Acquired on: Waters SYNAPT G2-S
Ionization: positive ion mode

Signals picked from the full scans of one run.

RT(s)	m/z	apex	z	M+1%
569	357.1449	2.7e3	1	27
569	236.1661	2.6e3	1	17
569	166.0834	2.0e3	-	-
569	171.1488	1.8e3	-	-
569	118.0861	1.7e3	-	-
569	301.0738	1.5e3	-	-
569	350.2513	1.4e3	-	-
569	104.0707	1.4e3	-	-
569	817.6580	1.3e3	1	50
569	353.2070	1.2e3	-	-
569	815.6445	1.1e3	-	-
569	503.3321	1.1e3	-	-
569	132.0772	1.1e3	-	-
569	785.6553	8.7e2	-	-
569	308.2059	8.6e2	-	-
569	801.6830	8.5e2	-	-
569	162.1116	7.8e2	-	-
569	194.1174	7.2e2	-	-
569	799.6688	7.0e2	-	-
569	185.1143	6.6e2	-	-
569	226.1580	6.2e2	-	-
569	333.2742	5.7e2	-	-
569	813.6272	5.6e2	-	-
569	143.0820	5.5e2	-	-
569	153.0675	3.7e2	-	-
569	489.1907	3.4e2	-	-
574	381.0762	2.1e3	-	-
574	481.3087	2.0e3	-	-
574	360.2414	1.1e3	-	-
574	257.1359	6.3e2	-	-
574	169.9848	6.0e2	-	-
574	151.0964	5.5e2	-	-
574	788.6121	4.9e2	-	-
574	127.0390	4.1e2	-	-
574	621.2746	3.7e2	-	-
578	677.4748	1.9e3	-	-
578	119.0858	1.4e3	-	-
578	199.1800	1.4e3	-	-
578	265.1422	1.2e3	-	-
578	145.1026	1.1e3	-	-
